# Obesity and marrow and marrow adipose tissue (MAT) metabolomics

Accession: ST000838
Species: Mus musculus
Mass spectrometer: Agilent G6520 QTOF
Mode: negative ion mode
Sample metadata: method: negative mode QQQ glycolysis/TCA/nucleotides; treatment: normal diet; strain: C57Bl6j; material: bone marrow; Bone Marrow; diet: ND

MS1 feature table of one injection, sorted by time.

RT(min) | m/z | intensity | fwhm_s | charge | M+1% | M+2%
7.10 | 763.454 | 3.3e3 | 66 | - | - | -
7.10 | 1057.261 | 2.9e3 | 6 | - | - | -
7.10 | 1056.247 | 2.6e3 | 69 | - | - | -
7.10 | 858.379 | 2.4e3 | 70 | - | - | -
7.10 | 879.373 | 1.9e3 | 12 | - | - | -
7.10 | 1055.255 | 1.9e3 | 49 | - | - | -
7.10 | 588.578 | 1.7e3 | 71 | - | - | -
7.10 | 945.319 | 1.6e3 | 23 | 1 | 58 | -
7.10 | 684.502 | 1.5e3 | 71 | - | - | -
7.10 | 568.583 | 1.5e3 | 72 | - | - | -
7.10 | 1086.885 | 1.4e3 | 50 | 3 | 227 | -
7.10 | 1172.169 | 1.3e3 | 56 | - | - | -
7.10 | 1107.540 | 1.3e3 | 51 | - | - | -
7.12 | 940.328 | 3.6e3 | 68 | - | - | -
7.12 | 682.504 | 3.3e3 | 77 | - | - | -
7.12 | 96.923 | 3.1e3 | 81 | - | - | -
7.12 | 880.371 | 3.1e3 | 66 | - | - | -
7.12 | 1142.189 | 2.3e3 | 64 | - | - | -
7.12 | 1176.165 | 1.9e3 | 52 | - | - | -
7.12 | 996.289 | 1.7e3 | 66 | - | - | -
7.12 | 217.118 | 1.1e3 | 19 | - | - | -
7.13 | 1148.180 | 3.5e3 | 61 | - | - | -
7.13 | 1119.235 | 2.1e3 | 11 | - | - | -
7.13 | 1174.165 | 1.8e3 | 58 | - | - | -
7.13 | 865.490 | 1.7e3 | 77 | - | - | -
7.13 | 1083.236 | 1.2e3 | 21 | - | - | -
7.13 | 770.444 | 1.2e3 | 60 | - | - | -
7.15 | 382.724 | 3.5e3 | 77 | - | - | -
7.15 | 942.324 | 3.3e3 | 66 | - | - | -
7.15 | 885.362 | 2.9e3 | 9 | - | - | -
7.15 | 1060.244 | 2.4e3 | 60 | 1 | 75 | -
7.15 | 926.889 | 1.5e3 | 32 | - | - | -
7.15 | 1066.903 | 1.1e3 | 59 | - | - | -
7.15 | 1105.546 | 1.1e3 | 28 | - | - | -
7.17 | 498.642 | 4.8e3 | 74 | - | - | -
7.17 | 1024.268 | 3.3e3 | 71 | - | - | -
7.17 | 646.535 | 2.9e3 | 74 | - | - | -
7.17 | 1034.253 | 2.7e3 | 66 | - | - | -
7.17 | 508.627 | 2.3e3 | 75 | - | - | -
7.17 | 863.491 | 2.2e3 | 69 | - | - | -
7.17 | 967.310 | 2.0e3 | 68 | - | - | -
7.17 | 762.454 | 1.8e3 | 69 | - | - | -
7.17 | 1113.243 | 1.7e3 | 12 | - | - | -
7.17 | 217.122 | 1.2e3 | 15 | - | - | -
7.17 | 917.342 | 1.1e3 | 8 | 1 | 75 | -
7.18 | 1086.225 | 4.8e3 | 66 | - | - | -
7.18 | 1144.185 | 4.2e3 | 65 | - | - | -
7.18 | 1085.226 | 2.7e3 | 55 | - | - | -
7.18 | 908.352 | 2.5e3 | 68 | - | - | -
7.18 | 1118.204 | 2.2e3 | 62 | - | - | -
7.18 | 1175.175 | 2.0e3 | 48 | - | - | -
7.18 | 1092.214 | 1.6e3 | 65 | - | - | -
7.18 | 645.537 | 1.5e3 | 68 | - | - | -
7.18 | 1066.240 | 1.5e3 | 54 | - | - | -
7.18 | 1087.555 | 1.4e3 | 53 | - | - | -
7.18 | 890.500 | 1.3e3 | 36 | - | - | -
7.18 | 1069.568 | 1.2e3 | 31 | - | - | -
7.20 | 647.534 | 4.8e3 | 67 | - | - | -
7.20 | 737.469 | 4.7e3 | 65 | - | - | -
7.20 | 735.472 | 4.3e3 | 68 | - | - | -
7.20 | 998.287 | 3.3e3 | 64 | - | - | -
7.20 | 768.446 | 3.0e3 | 66 | - | - | -
7.20 | 1059.250 | 2.8e3 | 45 | - | - | -
7.20 | 161.995 | 2.6e3 | 64 | - | - | -
7.20 | 828.404 | 1.8e3 | 68 | - | - | -
7.20 | 1068.238 | 1.5e3 | 20 | - | - | -
7.20 | 708.491 | 1.4e3 | 50 | - | - | -
7.20 | 1082.231 | 1.1e3 | 42 | - | - | -
7.22 | 943.326 | 2.8e3 | 66 | 1 | 76 | 59
7.22 | 915.342 | 2.1e3 | 64 | - | - | -
7.22 | 592.571 | 1.8e3 | 68 | - | - | -
7.22 | 857.379 | 1.7e3 | 68 | - | - | -
7.23 | 826.405 | 3.9e3 | 68 | - | - | -
7.23 | 1057.250 | 3.1e3 | 43 | - | - | -
7.23 | 1084.226 | 2.5e3 | 71 | - | - | -
7.23 | 1143.187 | 2.4e3 | 66 | - | - | -
7.23 | 274.794 | 2.0e3 | 85 | - | - | -
7.23 | 767.539 | 1.7e3 | 22 | - | - | -
7.23 | 859.497 | 1.1e3 | 26 | - | - | -
7.23 | 849.395 | 1.1e3 | 59 | - | - | -
7.25 | 189.028 | 3.0e3 | 34 | - | - | -
7.25 | 1089.221 | 2.7e3 | 59 | - | - | -
7.25 | 590.574 | 2.4e3 | 65 | - | - | -
7.25 | 681.506 | 2.1e3 | 69 | - | - | -
7.25 | 652.527 | 1.8e3 | 70 | - | - | -
7.25 | 1003.281 | 1.5e3 | 65 | 1 | 75 | -
7.25 | 1106.873 | 1.5e3 | 33 | - | - | -
7.25 | 1091.217 | 1.3e3 | 44 | - | - | -
7.25 | 450.668 | 1.3e3 | 67 | - | - | -
7.27 | 566.586 | 4.1e3 | 75 | - | - | -
7.27 | 1177.177 | 1.2e3 | 12 | 1 | 88 | 74
7.28 | 1115.254 | 2.1e3 | 10 | - | - | -
7.28 | 591.572 | 2.1e3 | 71 | - | - | -
7.28 | 1161.719 | 1.4e3 | 30 | - | - | -
7.28 | 848.394 | 1.4e3 | 70 | - | - | -
7.32 | 332.753 | 1.7e3 | 74 | - | - | -
7.33 | 825.408 | 4.6e3 | 70 | - | - | -
7.33 | 214.838 | 1.1e3 | 68 | - | - | -
7.35 | 886.362 | 1.9e3 | 67 | - | - | -
7.35 | 733.475 | 1.9e3 | 68 | - | - | -
